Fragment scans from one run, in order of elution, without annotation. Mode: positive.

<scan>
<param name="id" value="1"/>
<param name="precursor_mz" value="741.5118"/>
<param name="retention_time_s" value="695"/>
<mzs>551.4998 195.0007 741.5070 573.4828 552.5006 392.2810 593.5789 739.4409 173.1277 309.1325</mzs>
<intensities>100 90 65 26 17 15 15 14 13 12</intensities>
</scan>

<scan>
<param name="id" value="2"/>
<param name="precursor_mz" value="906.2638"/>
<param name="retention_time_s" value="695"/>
<mzs>429.0865 359.0296 903.5770 904.5806 281.0499 626.2736 625.2739 355.0670 239.0997 430.0909</mzs>
<intensities>100 76 73 70 66 61 60 50 43 36</intensities>
</scan>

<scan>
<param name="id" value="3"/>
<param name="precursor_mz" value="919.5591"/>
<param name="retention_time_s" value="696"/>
<mzs>578.2854 919.5520 622.2786 917.6362 641.3023 643.1926 518.2332 902.5560 863.0005 591.2531</mzs>
<intensities>100 37 33 26 22 21 21 20 20 19</intensities>
</scan>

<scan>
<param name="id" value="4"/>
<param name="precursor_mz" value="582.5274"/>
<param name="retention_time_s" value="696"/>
<mzs>347.2948 415.3541 348.2913 428.3562 483.4164 427.3618 580.5443 415.3924 511.1868 249.1875</mzs>
<intensities>100 57 29 21 18 17 15 13 12 12</intensities>
</scan>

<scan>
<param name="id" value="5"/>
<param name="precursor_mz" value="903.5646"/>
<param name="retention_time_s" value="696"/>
<mzs>355.0678 239.0958 625.2665 903.5544 626.2698 299.0617 221.0845 359.0323 429.0878 901.5541</mzs>
<intensities>100 61 61 58 52 48 43 35 32 32</intensities>
</scan>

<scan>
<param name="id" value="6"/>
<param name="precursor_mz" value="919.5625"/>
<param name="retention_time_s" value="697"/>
<mzs>622.2915 902.5747 901.5607 579.2937 623.2833 789.9792 578.2988 564.2633 591.2805 917.5675</mzs>
<intensities>100 64 63 62 57 49 41 40 39 38</intensities>
</scan>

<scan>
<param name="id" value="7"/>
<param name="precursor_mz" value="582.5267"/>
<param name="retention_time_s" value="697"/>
<mzs>347.2926 483.4260 415.3532 441.3719 349.2951 336.1219 305.2433 439.2922 523.2611 282.2938</mzs>
<intensities>100 33 23 19 19 17 14 14 12 12</intensities>
</scan>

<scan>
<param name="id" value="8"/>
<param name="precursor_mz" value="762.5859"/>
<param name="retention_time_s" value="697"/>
<mzs>762.5894 707.6379 706.6283 760.6061 198.9722 184.0753 650.4514 448.3613 433.3289 604.4557</mzs>
<intensities>100 44 41 18 16 14 13 12 12 11</intensities>
</scan>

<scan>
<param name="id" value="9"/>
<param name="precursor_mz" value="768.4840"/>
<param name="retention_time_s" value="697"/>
<mzs>706.6447 768.4810 503.2756 765.4737 184.0823 246.1257 608.4402 198.9757 707.6494 750.4706</mzs>
<intensities>100 91 71 56 46 45 44 44 41 40</intensities>
</scan>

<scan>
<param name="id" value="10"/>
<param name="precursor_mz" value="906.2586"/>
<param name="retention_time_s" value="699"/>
<mzs>429.0868 355.0696 299.0627 359.0302 239.0963 903.5680 356.0680 430.0901 625.2629 341.0163</mzs>
<intensities>100 97 82 60 55 47 42 34 34 33</intensities>
</scan>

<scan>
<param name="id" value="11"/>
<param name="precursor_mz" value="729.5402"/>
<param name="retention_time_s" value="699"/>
<mzs>433.3057 729.5424 727.4846 727.5316 434.3121 685.4322 615.4921 317.2031 711.5255 727.5798</mzs>
<intensities>100 50 40 33 32 25 19 17 16 16</intensities>
</scan>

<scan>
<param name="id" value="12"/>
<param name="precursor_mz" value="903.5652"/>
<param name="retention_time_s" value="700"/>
<mzs>355.0697 429.0886 299.0622 903.5631 885.5554 625.2695 239.0952 626.2720 359.0323 591.2578</mzs>
<intensities>100 84 62 61 61 58 56 54 47 33</intensities>
</scan>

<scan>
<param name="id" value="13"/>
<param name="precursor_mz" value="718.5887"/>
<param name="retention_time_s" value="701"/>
<mzs>718.5933 716.5482 549.4930 377.3191 366.2934 563.4421 187.1140 284.0831 309.2973 579.3464</mzs>
<intensities>100 15 10 8 8 7 7 7 7 7</intensities>
</scan>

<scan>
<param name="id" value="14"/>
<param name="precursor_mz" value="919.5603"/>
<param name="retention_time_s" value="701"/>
<mzs>919.5670 641.2934 901.5341 578.2765 622.2695 591.2664 902.5589 609.2824 917.5873 535.2733</mzs>
<intensities>100 71 68 56 49 38 37 36 35 34</intensities>
</scan>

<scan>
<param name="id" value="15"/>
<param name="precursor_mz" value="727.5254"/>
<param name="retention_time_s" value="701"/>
<mzs>433.3072 377.3177 727.5360 727.5178 551.3412 315.2984 615.4960 709.4940 435.3058 378.3177</mzs>
<intensities>100 49 47 44 18 17 17 17 17 16</intensities>
</scan>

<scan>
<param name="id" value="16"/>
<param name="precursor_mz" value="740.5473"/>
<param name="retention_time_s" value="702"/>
<mzs>195.0045 551.5011 550.4855 549.4910 552.5126 571.4590 309.1844 391.2805 540.9896 344.1848</mzs>
<intensities>100 85 36 33 27 25 22 20 19 18</intensities>
</scan>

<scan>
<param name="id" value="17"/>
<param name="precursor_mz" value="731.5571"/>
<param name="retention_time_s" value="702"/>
<mzs>433.3074 729.5530 731.5576 434.3154 537.4884 185.1398 712.5197 431.3027 294.1269 617.5503</mzs>
<intensities>100 51 42 36 12 10 10 9 9 8</intensities>
</scan>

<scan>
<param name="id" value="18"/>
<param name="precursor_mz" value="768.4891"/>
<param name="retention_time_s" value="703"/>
<mzs>198.9749 765.4512 766.6528 703.5724 766.4649 198.0855 765.5829 195.0151 237.1423 253.1453</mzs>
<intensities>100 42 36 34 34 31 31 30 28 28</intensities>
</scan>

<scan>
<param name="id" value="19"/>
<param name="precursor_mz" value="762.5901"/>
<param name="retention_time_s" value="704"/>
<mzs>762.5887 433.3053 760.5516 759.5535 650.4542 606.4721 494.3496 349.2375 350.2440 651.4643</mzs>
<intensities>100 40 20 20 17 13 13 8 8 8</intensities>
</scan>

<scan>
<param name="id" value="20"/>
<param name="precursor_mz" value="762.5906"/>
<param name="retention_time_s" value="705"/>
<mzs>762.5879 433.3062 760.5546 650.4623 759.5472 651.4734 349.2375 538.3535 434.3227 185.0869</mzs>
<intensities>100 46 20 20 15 11 10 8 8 7</intensities>
</scan>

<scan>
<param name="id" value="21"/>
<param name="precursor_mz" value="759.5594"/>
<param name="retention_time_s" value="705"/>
<mzs>433.3062 759.5551 650.4661 606.4816 184.0732 349.2415 350.2387 434.3090 434.3347 706.4993</mzs>
<intensities>100 73 58 50 50 48 28 24 23 17</intensities>
</scan>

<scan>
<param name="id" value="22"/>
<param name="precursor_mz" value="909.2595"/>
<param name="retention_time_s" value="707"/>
<mzs>631.2499 239.0955 359.0294 355.0689 429.0881 356.0693 430.0895 357.0678 299.0619 341.0253</mzs>
<intensities>100 77 67 66 64 56 54 46 46 37</intensities>
</scan>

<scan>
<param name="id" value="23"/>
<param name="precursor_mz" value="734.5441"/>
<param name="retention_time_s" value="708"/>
<mzs>676.5838 677.5872 678.5966 265.1874 261.2156 436.3266 435.3253 615.5232 730.4621 732.5696</mzs>
<intensities>100 52 17 13 12 12 11 9 9 9</intensities>
</scan>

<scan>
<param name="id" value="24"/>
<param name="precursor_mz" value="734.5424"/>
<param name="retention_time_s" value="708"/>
<mzs>676.5828 677.5952 678.6017 731.5348 732.5657 459.0863 732.6282 464.3540 675.4944 549.5225</mzs>
<intensities>100 40 21 12 11 10 10 9 9 8</intensities>
</scan>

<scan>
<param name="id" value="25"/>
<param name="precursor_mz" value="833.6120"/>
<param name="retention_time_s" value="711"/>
<mzs>833.6152 831.5869 584.4018 357.1885 305.1794 645.4388 802.0720 419.2447 482.9931 237.0735</mzs>
<intensities>100 37 15 11 11 11 10 10 10 9</intensities>
</scan>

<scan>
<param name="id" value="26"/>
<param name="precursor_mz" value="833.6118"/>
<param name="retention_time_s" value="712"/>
<mzs>833.6108 285.0995 831.5939 773.5900 775.6073 234.0594 239.1008 373.0611 719.4700 268.0893</mzs>
<intensities>100 38 19 19 12 11 10 10 10 10</intensities>
</scan>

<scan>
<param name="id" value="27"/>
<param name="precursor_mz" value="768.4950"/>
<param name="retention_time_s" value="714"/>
<mzs>768.4880 765.4600 198.9738 764.5822 263.1656 721.6015 766.6418 451.2341 597.4762 747.5443</mzs>
<intensities>100 44 43 31 23 22 21 21 20 19</intensities>
</scan>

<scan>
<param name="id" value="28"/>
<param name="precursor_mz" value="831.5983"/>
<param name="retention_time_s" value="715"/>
<mzs>831.5889 355.0733 773.5883 623.4194 234.0124 767.4844 286.1014 249.0758 502.3328 583.8869</mzs>
<intensities>100 32 32 30 28 28 27 26 23 23</intensities>
</scan>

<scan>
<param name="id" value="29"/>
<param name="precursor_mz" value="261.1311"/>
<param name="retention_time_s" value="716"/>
<mzs>261.1289 214.0833 202.8588 244.1081 259.1530 217.1557</mzs>
<intensities>100 13 11 8 6 4</intensities>
</scan>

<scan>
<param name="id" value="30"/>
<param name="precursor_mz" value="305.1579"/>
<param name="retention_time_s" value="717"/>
<mzs>305.1583 303.1397 204.9983 261.1520 303.1763 303.3122 251.1311 256.8856 192.0753</mzs>
<intensities>100 24 14 14 14 13 11 10 9</intensities>
</scan>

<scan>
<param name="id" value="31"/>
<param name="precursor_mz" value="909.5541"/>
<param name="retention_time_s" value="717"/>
<mzs>909.5510 662.3046 281.0535 663.3137 905.5696 355.0721 827.6323 628.2617 429.0865 817.0603</mzs>
<intensities>100 46 16 16 15 15 13 12 12 10</intensities>
</scan>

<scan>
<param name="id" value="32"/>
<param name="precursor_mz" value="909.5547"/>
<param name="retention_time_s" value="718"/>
<mzs>909.5443 355.0750 905.5896 356.0704 664.3095 663.2893 539.2578 616.2444 661.2961 591.2716</mzs>
<intensities>100 10 7 6 6 5 5 5 4 4</intensities>
</scan>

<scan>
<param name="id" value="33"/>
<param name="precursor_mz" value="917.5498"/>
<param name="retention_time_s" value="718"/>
<mzs>917.5394 593.2743 915.5615 900.5441 901.5511 875.5721 211.0730 813.5256 639.2777 361.0186</mzs>
<intensities>100 50 50 44 41 38 36 30 30 29</intensities>
</scan>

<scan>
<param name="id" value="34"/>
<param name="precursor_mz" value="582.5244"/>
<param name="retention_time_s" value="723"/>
<mzs>347.2969 427.3592 399.3270 483.4246 415.3581 387.3264 192.1094 348.2920 559.8480 373.3058</mzs>
<intensities>100 31 30 28 27 14 14 13 13 12</intensities>
</scan>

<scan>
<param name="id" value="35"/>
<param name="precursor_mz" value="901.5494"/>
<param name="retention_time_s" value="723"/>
<mzs>901.5449 883.5402 884.5393 591.2603 606.2870 661.3064 851.4953 575.2928 885.5648 520.2429</mzs>
<intensities>100 41 24 22 12 11 11 9 8 7</intensities>
</scan>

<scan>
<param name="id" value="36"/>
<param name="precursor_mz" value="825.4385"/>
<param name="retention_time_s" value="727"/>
<mzs>767.4819 768.4811 765.4694 198.9744 766.4628 766.5201 770.4794 238.9533 524.2469 642.5086</mzs>
<intensities>100 37 27 11 9 5 5 4 4 4</intensities>
</scan>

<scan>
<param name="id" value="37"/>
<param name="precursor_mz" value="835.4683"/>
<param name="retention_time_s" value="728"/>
<mzs>767.4788 768.4879 575.5035 765.4696 198.9744 576.5055 226.9539 769.4792 766.4702 362.9261</mzs>
<intensities>100 45 33 21 11 11 8 7 7 5</intensities>
</scan>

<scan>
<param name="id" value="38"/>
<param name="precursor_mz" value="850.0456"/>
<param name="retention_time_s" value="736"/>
<mzs>808.0021 259.1760 551.4939 434.8329 735.1021 802.1293 214.9173 685.8683 589.5239 809.0091</mzs>
<intensities>100 15 13 13 13 13 12 12 12 11</intensities>
</scan>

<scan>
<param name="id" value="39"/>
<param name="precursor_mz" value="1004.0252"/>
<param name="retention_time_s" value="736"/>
<mzs>943.9910 981.8138 508.2339 922.0145 361.0267 843.3972 883.7953 822.0426 262.0106 795.7685</mzs>
<intensities>100 21 19 19 19 19 17 17 17 16</intensities>
</scan>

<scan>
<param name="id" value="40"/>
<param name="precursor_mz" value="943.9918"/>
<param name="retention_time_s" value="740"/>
<mzs>944.0010 688.2372 705.8379 659.9605 211.8879 432.9506 658.7750 704.9466 898.9955 935.6816</mzs>
<intensities>100 14 11 10 10 9 9 9 9 9</intensities>
</scan>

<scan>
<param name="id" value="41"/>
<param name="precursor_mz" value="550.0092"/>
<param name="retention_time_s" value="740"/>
<mzs>459.2229 227.0318 447.2181 294.8873 460.7885 428.1040 448.7521 444.1427 372.7367 426.4128</mzs>
<intensities>100 92 90 89 88 86 85 84 83 81</intensities>
</scan>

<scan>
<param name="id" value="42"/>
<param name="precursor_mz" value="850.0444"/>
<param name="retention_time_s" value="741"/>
<mzs>808.0002 809.0140 650.0873 618.1865 810.0279 308.9353 569.9315 250.9472 765.6075 625.6711</mzs>
<intensities>100 24 11 10 8 8 8 8 7 7</intensities>
</scan>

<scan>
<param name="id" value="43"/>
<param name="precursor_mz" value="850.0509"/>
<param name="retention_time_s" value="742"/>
<mzs>808.0068 809.0005 651.5625 688.7429 511.1701 210.9819 442.0794 675.9957 234.8883 277.9436</mzs>
<intensities>100 36 21 13 13 12 11 10 9 9</intensities>
</scan>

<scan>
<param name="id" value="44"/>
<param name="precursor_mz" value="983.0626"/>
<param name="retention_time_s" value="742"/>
<mzs>922.0015 214.9132 316.8080 225.0040 923.0344 944.0067 813.8007 686.6389 359.0230 717.9593</mzs>
<intensities>100 14 13 10 10 10 10 10 9 9</intensities>
</scan>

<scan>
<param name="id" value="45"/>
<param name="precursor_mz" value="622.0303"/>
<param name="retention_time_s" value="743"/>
<mzs>622.0281 540.0035 452.8803 451.9565 438.7649 404.7817 270.0066 503.7011 541.0201 455.9875</mzs>
<intensities>100 21 14 12 11 11 11 11 10 10</intensities>
</scan>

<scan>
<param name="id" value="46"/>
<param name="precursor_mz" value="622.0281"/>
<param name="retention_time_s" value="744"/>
<mzs>622.0284 540.0068 352.2912 409.2349 478.7906 535.7106 496.9997 392.2747 438.7550 447.9883</mzs>
<intensities>100 34 19 18 17 13 13 12 12 11</intensities>
</scan>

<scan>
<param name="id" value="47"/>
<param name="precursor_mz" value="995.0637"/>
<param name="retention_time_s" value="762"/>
<mzs>922.0096 923.0243 856.6942 670.9557 598.7842 655.9305 337.1021 504.7691 830.8886 876.6108</mzs>
<intensities>100 37 15 14 13 13 12 12 12 12</intensities>
</scan>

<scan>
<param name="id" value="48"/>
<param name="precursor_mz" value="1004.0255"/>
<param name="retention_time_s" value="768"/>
<mzs>943.9853 945.0088 434.9073 510.7101 817.1992 856.7495 700.4645 425.8514 772.6391 803.9454</mzs>
<intensities>100 26 12 12 12 11 11 10 10 10</intensities>
</scan>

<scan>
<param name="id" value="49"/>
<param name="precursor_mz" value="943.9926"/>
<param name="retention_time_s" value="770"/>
<mzs>943.9914 424.4883 452.0943 395.4752 586.6744 721.1161 371.8483 512.9205 480.5673 902.0063</mzs>
<intensities>100 11 10 9 6 5 5 5 5 5</intensities>
</scan>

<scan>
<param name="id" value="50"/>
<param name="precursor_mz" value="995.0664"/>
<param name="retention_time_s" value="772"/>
<mzs>922.0056 923.0101 253.1725 820.0276 803.9352 413.8349 752.6954 680.6767 733.9230 759.6133</mzs>
<intensities>100 12 10 10 10 9 9 8 8 8</intensities>
</scan>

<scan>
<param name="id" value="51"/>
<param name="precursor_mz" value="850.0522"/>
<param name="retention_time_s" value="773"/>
<mzs>808.0007 809.0072 809.9997 636.8332 658.6498 441.0082 565.7606 678.4232 649.8391 300.0807</mzs>
<intensities>100 35 10 9 9 9 8 8 7 7</intensities>
</scan>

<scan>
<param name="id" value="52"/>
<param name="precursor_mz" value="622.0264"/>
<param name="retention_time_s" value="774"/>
<mzs>622.0339 393.9630 540.0094 475.9919 339.2149 450.2957 269.9795 253.9392 405.9814 479.9964</mzs>
<intensities>100 20 17 16 14 14 14 12 11 11</intensities>
</scan>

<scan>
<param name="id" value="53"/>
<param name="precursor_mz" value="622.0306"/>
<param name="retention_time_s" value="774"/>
<mzs>622.0284 279.2638 406.8581 413.9867 476.0021 300.8383 477.9981 516.4935 340.9307 430.8032</mzs>
<intensities>100 15 12 11 10 9 9 8 8 8</intensities>
</scan>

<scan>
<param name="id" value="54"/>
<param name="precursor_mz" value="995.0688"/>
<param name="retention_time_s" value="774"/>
<mzs>922.0180 923.0204 829.8265 654.9957 546.0115 783.7411 650.0119 798.7614 899.5842 833.6116</mzs>
<intensities>100 45 18 13 13 13 12 12 11 11</intensities>
</scan>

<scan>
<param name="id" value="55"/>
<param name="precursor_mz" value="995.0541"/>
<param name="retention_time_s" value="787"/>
<mzs>921.9993 923.0108 696.9354 924.0146 204.0570 841.9231 667.7803 746.7587 770.8102 821.7254</mzs>
<intensities>100 17 16 13 11 11 11 10 9 9</intensities>
</scan>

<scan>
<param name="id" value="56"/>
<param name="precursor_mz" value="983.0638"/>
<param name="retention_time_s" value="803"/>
<mzs>922.0125 922.9990 745.9478 944.0054 427.3806 641.8409 731.5830 921.8158 684.6976 606.8217</mzs>
<intensities>100 19 13 10 10 10 8 7 6 6</intensities>
</scan>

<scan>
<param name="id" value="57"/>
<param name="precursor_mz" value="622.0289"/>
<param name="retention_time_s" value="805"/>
<mzs>622.0280 558.0169 539.9987 403.4711 395.9653 540.2053 380.8843 358.9788 295.2018 415.9800</mzs>
<intensities>100 25 15 13 12 12 12 11 11 10</intensities>
</scan>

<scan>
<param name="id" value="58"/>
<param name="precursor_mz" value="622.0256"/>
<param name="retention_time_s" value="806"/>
<mzs>622.0320 539.9969 358.0218 426.4549 477.9923 455.9876 326.9692 348.9611 405.8593 291.9477</mzs>
<intensities>100 18 10 9 9 8 8 7 7 7</intensities>
</scan>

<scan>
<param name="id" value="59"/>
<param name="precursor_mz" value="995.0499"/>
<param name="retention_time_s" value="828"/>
<mzs>922.0051 436.4609 747.9083 341.1118 911.1088 416.1038 693.9081 727.6317 744.6147 757.6511</mzs>
<intensities>100 13 11 10 10 8 7 7 7 7</intensities>
</scan>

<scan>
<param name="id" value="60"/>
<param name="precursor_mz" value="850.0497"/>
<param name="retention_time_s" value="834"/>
<mzs>807.9927 809.0104 607.8131 810.0087 840.7206 586.9067 695.7950 790.9608 637.8121 712.7508</mzs>
<intensities>100 16 13 11 11 10 10 8 8 8</intensities>
</scan>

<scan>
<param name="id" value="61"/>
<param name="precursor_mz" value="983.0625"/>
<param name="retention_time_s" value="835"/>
<mzs>922.0194 923.0048 624.9144 434.1337 355.0727 789.9850 714.7112 788.9625 924.0356 981.0269</mzs>
<intensities>100 32 14 10 10 10 9 9 9 9</intensities>
</scan>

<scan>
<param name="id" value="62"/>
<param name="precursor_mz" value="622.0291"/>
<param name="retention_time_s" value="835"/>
<mzs>622.0311 540.0282 568.7259 262.9688 248.8143 477.9976 357.2382 374.9908 523.1378 544.0293</mzs>
<intensities>100 11 9 9 7 7 7 7 7 7</intensities>
</scan>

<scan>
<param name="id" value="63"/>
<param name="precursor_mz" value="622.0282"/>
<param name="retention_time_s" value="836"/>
<mzs>622.0251 540.0190 493.1922 332.9891 377.9885 520.8799 407.1001 476.0003 274.8591 558.0076</mzs>
<intensities>100 11 7 6 6 6 5 5 5 5</intensities>
</scan>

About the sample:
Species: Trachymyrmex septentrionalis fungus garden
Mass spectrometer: maXis
Sample: method: C18 reversed phase, ESI, maXis Q-TOF; extract: dichloromethane/methanol; material: fungus garden
Dataset: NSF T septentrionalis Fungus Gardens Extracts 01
